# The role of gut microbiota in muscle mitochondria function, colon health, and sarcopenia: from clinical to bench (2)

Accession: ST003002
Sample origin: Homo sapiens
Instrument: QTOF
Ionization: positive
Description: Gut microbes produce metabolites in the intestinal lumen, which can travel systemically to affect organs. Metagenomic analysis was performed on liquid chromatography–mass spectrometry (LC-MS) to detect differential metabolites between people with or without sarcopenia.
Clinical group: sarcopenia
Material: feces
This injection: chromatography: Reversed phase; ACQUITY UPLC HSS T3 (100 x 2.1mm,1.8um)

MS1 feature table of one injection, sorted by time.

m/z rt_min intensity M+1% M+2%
150.055 1.44 4.7e2 - -
144.065 1.44 2.8e2 - -
98.962 1.44 3.5e2 - -
84.081 1.45 1.6e3 - -
143.118 1.45 7.5e2 - -
214.137 1.45 6.4e2 - -
228.125 1.45 4.8e2 - -
204.083 1.45 3.7e2 - -
125.107 1.45 3.4e2 - -
126.091 1.46 1.4e3 - -
404.192 1.46 6.2e2 - -
175.107 1.46 5.3e2 - -
241.094 1.46 5.3e2 - -
78.023 1.46 3.3e2 - -
140.082 1.47 1.4e3 - -
354.238 1.47 1.2e3 - -
150.077 1.47 1.1e3 - -
226.069 1.47 3.3e2 - -
141.006 1.47 2.9e2 - -
127.956 1.47 2.8e2 - -
166.087 1.48 1.1e3 - -
91.055 1.48 3.0e2 - -
242.113 1.49 5.6e2 - -
153.064 1.49 3.7e2 - -
173.079 1.49 3.2e2 - -
297.179 1.49 3.1e2 - -
249.123 1.49 3.1e2 - -
324.145 1.49 2.7e2 - -
216.159 1.49 1.2e3 - -
258.144 1.49 7.6e2 - -
272.123 1.49 5.4e2 - -
268.105 1.49 3.9e2 - -
215.990 1.49 2.7e2 - -
93.070 1.49 2.5e2 - -
230.150 1.50 6.6e2 - -
103.054 1.50 4.1e2 - -
137.071 1.50 3.3e2 - -
155.081 1.51 1.6e3 - -
81.034 1.51 4.4e2 - -
189.992 1.51 3.7e2 - -
168.139 1.51 3.6e2 - -
77.039 1.52 4.8e2 - -
254.102 1.52 4.1e2 - -
297.144 1.52 3.5e2 - -
203.081 1.52 3.4e2 - -
78.968 1.53 5.2e2 - -
260.125 1.53 2.5e2 - -
181.098 1.54 9.2e2 - -
126.022 1.54 5.2e2 - -
246.996 1.54 4.1e2 - -
302.207 1.54 3.8e2 - -
69.516 1.54 3.1e2 - -
283.983 1.54 2.9e2 - -
318.163 1.54 2.8e2 - -
248.092 1.54 7.9e2 - -
205.969 1.54 7.2e2 - -
257.123 1.54 4.1e2 - -
287.972 1.54 4.0e2 - -
259.049 1.54 2.9e2 - -
70.958 1.55 8.6e2 - -
244.164 1.55 3.5e2 - -
153.041 1.57 3.9e2 - -
245.160 1.58 1.5e3 - -
212.103 1.58 1.5e3 - -
166.050 1.58 6.5e2 - -
290.138 1.58 4.8e2 - -
91.015 1.58 4.6e2 - -
118.086 1.58 3.1e2 - -
183.112 1.59 1.4e3 - -
219.134 1.59 1.4e3 - -
184.061 1.59 1.1e3 - -
269.149 1.59 7.4e2 - -
234.113 1.59 4.0e2 - -
123.092 1.59 3.1e2 - -
242.109 1.59 3.1e2 - -
309.144 1.59 2.8e2 - -
283.135 1.59 2.6e2 - -
112.953 1.59 6.6e2 - -
136.923 1.59 4.7e2 - -
255.134 1.59 4.7e2 - -
181.072 1.59 3.7e2 - -
307.167 1.59 3.4e2 - -
189.123 1.59 3.4e2 - -
216.134 1.60 8.5e2 - -
294.134 1.60 8.4e2 - -
271.165 1.60 6.7e2 - -
71.953 1.60 5.9e2 - -
193.097 1.60 5.7e2 - -
177.948 1.60 5.6e2 - -
286.139 1.60 4.4e2 - -
387.126 1.60 3.5e2 - -
192.065 1.60 3.1e2 - -
160.097 1.60 2.7e2 - -
382.149 1.61 1.1e3 - -
171.966 1.61 8.2e2 - -
270.143 1.61 7.8e2 - -
209.092 1.61 7.0e2 - -
153.979 1.61 5.2e2 - -
283.166 1.61 4.4e2 - -
207.113 1.61 4.2e2 - -
143.070 1.61 3.8e2 - -
257.150 1.61 3.4e2 - -
126.998 1.61 3.2e2 - -
240.123 1.62 9.9e2 - -
238.107 1.62 7.4e2 - -
301.096 1.62 7.0e2 - -
314.180 1.62 6.1e2 - -
192.102 1.62 4.0e2 - -
152.071 1.62 3.8e2 - -
370.151 1.62 3.6e2 - -
151.123 1.62 3.4e2 - -
141.006 1.62 2.8e2 - -
267.134 1.63 8.9e2 - -
223.108 1.63 5.4e2 - -
138.092 1.63 5.1e2 - -
251.103 1.63 3.4e2 - -
74.932 1.63 3.3e2 - -
99.979 1.63 1.2e3 - -
150.092 1.63 1.2e3 - -
199.191 1.63 5.2e2 - -
200.139 1.63 2.8e2 - -
186.034 1.63 2.5e2 - -
244.129 1.64 1.3e3 - -
237.124 1.64 7.6e2 - -
373.196 1.64 7.1e2 - -
250.107 1.64 3.8e2 - -
96.961 1.64 3.5e2 - -
170.081 1.64 3.4e2 - -
218.925 1.64 3.0e2 - -
254.139 1.64 2.9e2 - -
312.145 1.65 4.4e2 - -
184.097 1.65 3.5e2 - -
217.192 1.65 3.1e2 - -
300.105 1.65 3.0e2 - -
131.950 1.66 1.6e3 - -
215.139 1.66 1.2e3 - -
212.093 1.66 1.1e3 - -
246.145 1.66 6.1e2 - -
163.086 1.66 4.0e2 - -
232.003 1.67 1.5e3 - -
260.159 1.67 1.2e3 - -
70.981 1.67 9.6e2 - -
143.019 1.67 5.5e2 - -
221.091 1.67 4.5e2 - -
191.022 1.67 4.0e2 - -
256.176 1.67 3.4e2 - -
229.155 1.67 3.2e2 - -
275.159 1.67 3.2e2 - -
118.086 1.67 3.2e2 - -
234.076 1.67 3.1e2 - -
321.151 1.68 1.2e3 - -
175.028 1.68 8.8e2 - -
174.964 1.68 7.3e2 - -
190.086 1.68 6.0e2 - -
194.165 1.68 5.8e2 - -
303.155 1.68 5.2e2 - -
224.128 1.68 5.1e2 - -
142.061 1.68 3.9e2 - -
87.925 1.68 3.9e2 - -
189.992 1.68 3.7e2 - -
190.988 1.68 3.6e2 - -
359.219 1.68 2.9e2 - -
295.130 1.68 2.7e2 - -
115.952 1.68 4.4e2 - -
379.207 1.68 3.5e2 - -
258.115 1.68 3.2e2 - -
297.148 1.68 2.8e2 - -
305.135 1.68 2.8e2 - -
281.150 1.69 1.4e3 - -
145.008 1.69 8.5e2 - -
157.974 1.69 8.2e2 - -
197.093 1.69 7.9e2 - -
242.104 1.69 5.8e2 - -
175.107 1.69 5.0e2 - -
289.939 1.69 5.0e2 - -
331.950 1.69 4.5e2 - -
128.951 1.69 4.3e2 - -
171.982 1.69 4.2e2 - -
70.943 1.69 3.9e2 - -
276.124 1.69 3.4e2 - -
107.966 1.69 3.2e2 - -
215.989 1.69 2.9e2 - -
94.065 1.69 2.5e2 - -
206.092 1.70 1.2e3 - -
251.139 1.70 1.2e3 - -
119.035 1.70 7.0e2 - -
248.129 1.70 3.8e2 - -
280.120 1.70 3.8e2 - -
69.994 1.71 6.2e2 - -
296.150 1.71 5.3e2 - -
158.937 1.71 5.2e2 - -
94.040 1.71 4.5e2 - -
100.944 1.71 4.4e2 - -
260.125 1.71 3.3e2 - -
227.103 1.72 1.7e3 - -
141.040 1.72 8.0e2 - -
255.135 1.72 7.9e2 - -
372.158 1.72 6.9e2 - -
143.118 1.72 5.4e2 - -
267.170 1.72 3.8e2 - -
